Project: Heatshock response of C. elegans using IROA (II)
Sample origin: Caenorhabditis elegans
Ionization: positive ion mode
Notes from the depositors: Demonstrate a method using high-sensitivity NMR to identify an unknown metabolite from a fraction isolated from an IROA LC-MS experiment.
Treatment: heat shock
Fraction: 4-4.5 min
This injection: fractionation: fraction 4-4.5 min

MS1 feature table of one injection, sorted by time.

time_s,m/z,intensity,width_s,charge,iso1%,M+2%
238,145.0863,5.2e5,3,-,-,-
238,318.1956,4.9e5,2,-,-,-
238,295.1408,1.9e6,3,-,-,-
238,172.1449,1.7e6,3,-,-,-
238,179.1684,1.4e6,3,1,18,-
238,262.1497,1.3e6,3,1,28,-
238,296.1443,1.2e6,3,-,-,-
238,173.1483,9.6e5,3,2,22,-
238,155.0562,8.2e5,2,-,-,-
238,256.1294,6.6e5,3,-,-,-
238,247.1660,6.3e5,2,-,-,-
238,178.1649,6.1e5,2,-,-,-
238,196.1753,5.2e5,3,-,-,-
238,265.1596,5.2e5,3,-,-,-
238,164.0743,5.1e5,2,-,-,-
238,243.0276,5.0e5,5,-,-,-
238,84.0837,4.8e5,2,-,-,-
238,317.1924,4.7e5,3,-,-,-
239,215.1404,1.5e6,3,-,-,-
239,253.1194,1.1e6,3,-,-,-
239,142.1252,1.0e6,3,-,-,-
239,94.0454,1.0e6,11,-,-,-
239,254.1226,7.0e5,3,-,-,-
239,167.1185,6.3e5,3,-,-,-
239,171.1320,6.2e5,3,-,-,-
239,209.1410,1.9e6,3,1,26,-
239,152.0576,1.8e6,3,-,-,-
239,298.1161,1.8e6,3,-,-,-
239,137.1082,1.6e6,3,-,-,-
239,204.1243,1.5e6,3,-,-,-
239,157.0744,1.4e6,3,-,-,-
239,299.1196,1.2e6,3,1,28,-
239,225.1739,1.2e6,3,-,-,-
239,309.1531,1.2e6,3,1,19,-
239,308.1497,9.6e5,3,-,-,-
239,140.1182,8.8e5,3,-,-,-
239,205.1275,7.3e5,3,-,-,-
239,212.1512,6.7e5,3,-,-,-
239,208.1379,6.6e5,3,-,-,-
239,207.1344,6.5e5,3,-,-,-
239,141.1216,5.5e5,3,-,-,-
239,145.1350,4.8e5,3,-,-,-
239,101.0605,2.9e6,1,1,14,7
239,303.2137,1.6e6,3,1,25,-
239,294.1834,1.3e6,3,-,-,-
239,295.1867,1.1e6,3,-,-,-
239,176.0752,8.9e5,2,1,21,-
239,111.0206,8.4e5,13,-,-,-
239,309.2335,7.8e5,3,-,-,-
239,138.1116,7.6e5,3,-,-,-
239,224.1706,7.6e5,4,-,-,-
239,308.2300,7.4e5,3,-,-,-
239,302.2103,7.4e5,3,-,-,-
239,113.0354,6.6e5,2,-,-,-
239,301.2068,5.8e5,3,-,-,-
240,83.0863,1.4e6,3,-,-,-
240,300.2035,1.0e6,3,-,-,-
240,278.1373,6.3e5,2,-,-,-
240,233.1080,6.3e5,2,-,-,-
240,234.1110,5.9e5,3,-,-,-
240,241.2252,5.4e5,3,-,-,-
240,182.0831,3.3e6,2,-,-,-
240,191.1132,3.1e6,2,-,-,-
240,161.1030,2.5e6,2,-,-,-
240,157.0898,2.1e6,2,-,-,-
240,190.1097,1.9e6,3,-,-,-
240,183.0864,1.4e6,2,1,22,-
240,230.1882,1.0e6,3,-,-,-
240,269.2248,5.2e5,3,-,-,-
240,245.1518,4.9e5,3,-,-,-
240,142.0640,5.2e6,3,1,12,18
240,157.0809,3.4e6,3,-,-,-
240,138.0506,1.8e6,3,1,13,13
240,391.2843,1.6e6,3,-,-,-
240,141.0606,1.6e6,3,1,16,-
240,392.2875,1.4e6,3,-,-,-
240,395.2976,1.1e6,3,-,-,-
240,405.3312,9.8e5,3,-,-,-
240,406.3347,9.5e5,2,-,-,-
240,404.3279,8.3e5,2,-,-,-
240,408.3414,8.2e5,3,-,-,-
240,196.0301,8.0e5,2,-,-,-
240,407.3379,8.0e5,3,-,-,-
240,160.0916,7.4e5,4,-,-,-
240,409.3448,7.2e5,3,-,-,-
240,127.0612,6.5e5,2,-,-,-
240,403.3245,6.3e5,3,-,-,-
240,217.1569,5.8e5,3,-,-,-
240,284.1099,5.1e5,3,-,-,-
240,305.0884,5.1e5,3,-,-,-
240,222.1737,5.0e5,3,-,-,-
240,283.2244,4.8e5,4,-,-,-
240,160.0848,4.8e5,2,-,-,-
241,99.0450,1.6e6,3,-,-,-
241,102.5359,1.4e6,11,-,-,-
241,284.2282,1.2e6,3,1,33,-
241,283.1065,9.9e5,2,-,-,-
241,139.0184,8.7e5,11,-,-,-
241,121.0409,8.6e5,2,-,-,-
241,396.3011,7.2e5,3,1,42,-
241,393.2910,7.1e5,3,-,-,-
241,145.0703,6.9e5,4,-,-,-
241,277.2050,6.2e5,3,-,-,-
241,268.1518,5.4e5,3,-,-,-
241,294.1437,5.3e5,2,-,-,-
241,405.2065,5.1e5,3,-,-,-
241,278.2078,4.8e5,3,-,-,-
241,242.0366,4.7e5,4,-,-,-
241,188.0936,1.2e6,3,-,-,-
241,252.1477,8.5e5,3,-,-,-
241,210.0757,5.8e5,3,-,-,-
241,262.1059,5.0e5,2,-,-,-
241,378.1365,4.9e5,2,-,-,-
241,110.0204,3.9e6,12,-,-,-
241,178.1467,1.2e6,2,-,-,-
241,178.1555,1.1e6,2,-,-,-
241,180.1622,1.1e6,2,-,-,-
241,276.1662,1.1e6,3,1,20,-
241,267.1359,1.0e6,3,-,-,-
241,117.0557,1.0e6,3,-,-,-
241,176.1488,9.4e5,2,-,-,-
241,123.0493,6.6e5,8,-,-,-
241,179.1591,6.2e5,2,-,-,-
241,247.1309,6.1e5,2,-,-,-
241,177.1523,5.5e5,2,-,-,-
242,122.5476,5.7e6,10,-,-,-
242,173.1299,5.6e6,2,-,-,-
242,181.1568,4.3e6,2,-,-,-
242,179.1501,2.9e6,2,-,-,-
242,180.1534,2.8e6,2,-,-,-
242,177.1433,1.9e6,2,-,-,-
242,145.0983,1.8e6,2,-,-,-
242,253.1314,1.5e6,3,-,-,-
242,291.1472,1.3e6,2,-,-,-
242,255.1382,1.2e6,2,-,-,-
242,182.1690,1.0e6,3,-,-,-
242,176.1401,9.6e5,2,-,-,-
242,195.1123,9.4e5,2,-,-,-
242,293.1539,8.0e5,2,-,-,-
242,335.2396,7.8e5,2,-,-,-
242,145.0355,7.4e5,23,-,-,-
242,267.1472,6.8e5,2,-,-,-
242,335.7400,6.7e5,3,-,-,-
242,193.9754,6.6e5,3,-,-,-
242,268.1396,6.5e5,3,-,-,-
242,243.5735,6.3e5,2,-,-,-
242,127.0401,6.2e5,3,-,-,-
242,334.2357,6.0e5,2,-,-,-
242,219.0882,5.8e5,2,-,-,-
242,275.1631,5.5e5,3,-,-,-
242,245.1017,5.4e5,3,-,-,-
242,292.1508,5.2e5,2,-,-,-
242,254.1351,4.8e5,2,-,-,-
242,104.0306,4.8e5,11,-,-,-
242,130.0872,1.7e6,2,-,-,-
242,132.0939,9.9e5,1,-,-,-
242,155.1555,9.4e5,2,-,-,-
242,130.1598,7.1e5,7,-,-,-
242,134.1006,4.9e5,2,-,-,-
242,250.0947,1.8e6,2,-,-,-
242,260.1282,1.7e6,2,-,-,-
242,188.1515,1.4e6,2,-,-,-
242,133.0972,1.4e6,1,-,-,-
242,154.9907,1.1e6,12,-,-,-
242,251.0983,8.3e5,2,-,-,-
242,334.7366,8.1e5,3,-,-,-
242,163.1339,7.0e5,6,-,-,-
242,97.9915,6.8e5,24,-,-,-
242,138.1287,5.9e5,3,-,-,-
242,186.0773,5.8e5,2,-,-,-
242,322.6962,5.7e5,2,-,-,-
243,81.5207,4.1e6,20,-,-,-
243,111.0809,3.9e6,2,-,-,-
243,103.0539,3.2e6,1,-,-,-
243,187.1445,3.1e6,3,-,-,-
243,146.1544,1.7e6,2,-,-,-
243,405.1384,1.6e6,3,-,-,-
243,99.0807,1.5e6,23,-,-,-
243,211.1083,1.2e6,1,-,-,-
243,147.0476,1.1e6,2,-,-,-
243,142.1068,6.0e5,2,-,-,-
243,141.6052,5.3e5,1,-,-,-
243,165.0777,4.2e6,2,-,-,-
243,380.1940,1.9e6,2,-,-,-
243,259.0690,1.5e6,2,-,-,-
243,406.1411,1.4e6,2,1,35,-
243,389.1317,1.3e6,2,-,-,-
243,263.1692,8.4e5,2,-,-,-
243,418.1810,7.6e5,3,-,-,-
243,204.1426,6.9e5,1,-,-,-
243,384.2070,5.2e6,2,-,-,-
243,336.2337,5.2e6,2,-,-,-
243,329.2106,4.9e6,2,-,-,-
243,174.1195,4.1e6,1,-,-,-
243,132.0523,4.1e6,1,-,-,-
243,381.1968,3.7e6,2,-,-,-
243,98.0770,2.2e6,1,-,-,-
243,335.2306,2.1e6,3,-,-,-
243,91.0533,2.0e6,1,-,-,-
243,380.0741,2.0e6,3,-,-,-
243,167.1485,1.9e6,2,-,-,-
243,381.0774,1.5e6,3,-,-,-
243,379.1904,1.5e6,2,-,-,-
243,393.1183,1.4e6,2,-,-,-
243,152.0645,1.3e6,2,-,-,-
243,414.1770,1.3e6,2,-,-,-
243,262.1652,1.2e6,3,-,-,-
243,273.2019,1.2e6,2,-,-,-
243,274.2054,1.2e6,2,-,-,-
243,378.1862,1.1e6,1,-,-,-
243,311.1712,1.1e6,1,-,-,-
243,495.2407,1.1e6,2,-,-,-
243,284.1172,1.0e6,2,-,-,-
243,337.2375,5.4e6,3,-,-,-
243,382.2004,4.5e6,3,-,-,-
243,324.1938,3.8e6,3,1,30,-
243,327.2040,2.8e6,2,-,-,-
243,392.1146,1.8e6,2,-,-,-
243,174.7983,1.7e6,1,-,-,-
243,166.3822,1.6e6,1,-,-,-
243,408.1090,1.5e6,2,-,-,-
243,281.1239,1.2e6,2,-,-,-
243,180.1016,1.0e6,2,-,-,-
243,519.2292,8.4e5,2,-,-,-
243,279.1006,7.1e5,2,-,-,-
244,332.2204,4.5e6,2,1,12,-
244,501.1689,4.1e6,2,-,-,-
244,221.1380,3.1e6,2,-,-,-
244,138.0914,2.8e6,3,-,-,-
244,109.0742,2.4e6,2,-,-,-
244,241.1072,1.9e6,1,-,-,-
244,417.1869,1.9e6,2,-,-,-
244,136.0394,9.5e5,2,-,-,-
244,76.0299,7.7e5,4,-,-,-
244,494.2372,7.3e5,2,-,-,-
244,90.0549,6.9e5,2,-,-,-
244,330.2138,5.7e6,3,-,-,-
244,479.1868,5.4e6,2,-,-,-
244,480.1904,4.3e6,2,1,39,-
244,192.0652,4.0e6,2,-,-,-
244,83.0581,3.8e6,4,-,-,-
244,210.0989,3.2e6,2,-,-,-
244,502.1722,3.1e6,2,-,-,-
244,231.0737,2.9e6,2,-,-,-
244,146.0809,2.5e6,3,-,-,-
244,85.0739,2.0e6,2,-,-,-
244,496.2436,1.9e6,2,-,-,-
244,129.0915,1.7e6,2,-,-,-
244,136.0757,1.5e6,2,-,-,-
244,207.1130,1.3e6,4,-,-,-
244,232.0770,8.6e5,2,-,-,-
244,396.0688,8.3e5,2,-,-,-
244,112.0658,5.7e5,3,-,-,-
244,77.0381,5.5e6,3,-,-,-
244,217.1187,4.9e6,2,-,-,-
244,156.0830,4.5e6,3,-,-,-
244,151.0660,3.6e6,5,-,-,-
244,108.0524,3.3e6,4,-,-,-
244,211.0983,3.1e6,1,-,-,-
244,129.1045,2.6e6,4,-,-,-
244,332.1682,2.5e6,3,-,-,-
244,165.7927,2.2e6,4,-,-,-
244,166.3823,1.9e6,3,-,-,-
244,543.2206,1.8e6,2,-,-,-
244,112.0883,1.8e6,2,-,-,-
244,92.0570,1.6e6,2,-,-,-
244,82.0548,9.9e5,4,-,-,-
244,78.0414,9.3e5,2,-,-,-
244,74.0232,7.5e5,4,-,-,-
244,326.2008,7.2e5,4,-,-,-
245,188.0678,5.8e6,4,-,-,-
245,199.1160,5.3e6,5,-,-,-
245,113.0692,4.4e6,4,-,-,-
245,343.1892,4.2e6,3,-,-,-
245,124.0852,4.0e6,3,-,-,-
245,196.0950,3.4e6,3,-,-,-
245,331.1649,3.1e6,2,-,-,-
245,203.1390,2.8e6,3,-,-,-
245,191.0893,2.8e6,5,-,-,-
245,133.0558,2.5e6,1,-,-,-
245,198.1131,2.4e6,4,-,-,-
245,341.1985,2.2e6,4,-,-,-
245,101.0692,1.8e6,1,-,-,-
245,119.0728,1.6e6,2,-,-,-
245,102.0463,6.7e5,2,-,-,-
245,329.1425,5.6e6,3,-,-,-
245,340.1953,4.8e6,4,-,-,-
245,91.0537,4.3e6,2,-,-,-
245,109.0743,3.8e6,2,-,-,-
245,342.1859,3.5e6,3,-,-,-
245,349.2253,2.3e6,2,-,-,-
245,339.1919,2.2e6,4,-,-,-
245,138.0726,2.1e6,2,-,-,-
245,79.0539,1.8e6,2,-,-,-
245,509.1613,1.8e6,2,-,-,-
245,144.0808,1.7e6,5,-,-,-
245,347.2188,1.6e6,3,-,-,-
245,152.0702,7.5e5,6,-,-,-
245,119.0685,2.1e6,3,-,-,-
245,341.1824,1.9e6,2,-,-,-
245,527.2220,1.8e6,2,-,-,-
245,508.1580,1.6e6,2,-,-,-
245,365.0607,6.7e5,2,-,-,-
246,197.0984,5.3e6,4,-,-,-
246,247.1211,4.4e6,2,-,-,-
246,298.0892,3.7e6,3,-,-,-
246,517.1878,3.2e6,2,-,-,-
246,276.1074,3.1e6,3,-,-,-
246,250.1313,3.0e6,3,-,-,-
246,189.0711,2.9e6,2,-,-,-
246,246.1178,2.4e6,2,-,-,-
246,348.2223,2.0e6,2,-,-,-
246,216.1426,2.0e6,6,-,-,-
246,519.1949,1.8e6,2,1,33,-
246,516.1847,1.6e6,1,-,-,-
246,148.0756,1.5e6,4,-,-,-
246,544.2242,1.5e6,4,-,-,-
246,350.1208,1.4e6,2,-,-,-
246,254.1447,1.4e6,2,-,-,-
246,176.1226,4.6e6,2,-,-,-
246,120.0677,3.8e6,2,-,-,-
246,251.1347,3.5e6,2,-,-,-
246,105.0609,3.3e6,4,-,-,-
246,244.1112,3.0e6,2,-,-,-
246,128.0923,2.9e6,3,-,-,-
246,120.0926,2.6e6,5,-,-,-
246,128.1211,2.0e6,3,-,-,-
246,441.1867,2.0e6,2,-,-,-
246,121.0646,1.7e6,2,-,-,-
246,338.0841,1.5e6,2,-,-,-
246,104.0615,1.5e6,4,-,-,-
246,121.0699,1.4e6,2,-,-,-
246,339.0898,1.4e6,2,-,-,-
246,127.0891,1.3e6,4,-,-,-
246,286.1407,1.2e6,2,-,-,-
246,78.0458,6.2e5,2,-,-,-
246,120.0771,3.9e6,2,-,-,-
246,249.1278,2.5e6,3,-,-,-
246,308.1231,1.9e6,2,-,-,-
246,120.0863,1.7e6,3,-,-,-
246,239.1606,1.7e6,2,-,-,-
246,127.1092,1.7e6,2,-,-,-
246,121.0891,1.6e6,4,-,-,-
246,299.0929,1.5e6,2,-,-,-
246,451.2200,1.4e6,2,-,-,-
246,218.1385,1.4e6,1,-,-,-
247,83.0601,5.3e6,3,-,-,-
247,175.0977,3.5e6,5,-,-,-
247,241.1673,3.4e6,2,-,-,-
247,248.1246,3.3e6,3,-,-,-
247,263.1491,2.9e6,2,-,-,-
247,240.1640,2.8e6,2,-,-,-
247,262.1460,2.5e6,2,-,-,-
247,450.2162,2.1e6,2,-,-,-
247,330.1464,1.9e6,2,-,-,-
247,261.1427,1.7e6,2,-,-,-
247,307.1196,1.5e6,2,-,-,-
247,97.0739,1.4e6,3,-,-,-
247,245.1144,1.3e6,2,-,-,-
247,238.1574,1.2e6,2,-,-,-
247,401.1105,1.2e6,3,-,-,-
247,442.1905,1.1e6,2,-,-,-
247,166.7931,9.8e5,2,-,-,-
247,552.2508,9.5e5,5,-,-,-
247,459.2471,6.6e5,2,-,-,-
247,253.1156,5.4e6,2,-,-,-
247,120.0444,4.2e6,1,-,-,-
247,232.1372,3.3e6,2,-,-,-
247,254.1187,2.4e6,2,-,-,-
247,309.1263,1.7e6,2,-,-,-
247,291.2491,1.7e6,4,-,-,-
247,516.1457,1.4e6,2,-,-,-
247,378.1420,1.3e6,5,-,-,-
247,219.0803,1.2e6,3,-,-,-
247,174.0854,9.6e5,2,-,-,-
247,285.1377,5.5e5,2,-,-,-
247,406.2466,5.2e5,2,-,-,-
247,166.0313,4.6e6,2,-,-,-
247,175.0565,4.3e6,2,-,-,-
247,153.0657,4.2e6,4,-,-,-
247,102.0882,3.8e6,2,-,-,-
247,174.0540,2.1e6,2,-,-,-
247,267.0974,1.8e6,2,-,-,-
247,103.0916,1.4e6,2,-,-,-
247,215.1392,1.2e6,1,-,-,-
247,82.0652,1.2e6,12,-,-,-
247,412.1477,1.1e6,3,-,-,-
247,128.0705,1.0e6,2,-,-,-
247,515.1423,1.0e6,3,-,-,-
248,104.0891,3.5e6,3,-,-,-
248,175.1275,3.3e6,2,-,-,-
248,107.1050,2.9e6,2,-,-,-
248,283.2223,1.6e6,4,-,-,-
248,106.1016,1.1e6,2,-,-,-
248,144.0748,1.0e6,2,-,-,-
248,159.1128,9.7e5,8,-,-,-
248,120.0875,8.9e5,2,-,-,-
248,856.3535,8.6e5,2,1,83,71
248,103.0857,8.3e5,2,-,-,-
248,359.2384,7.5e5,1,-,-,-
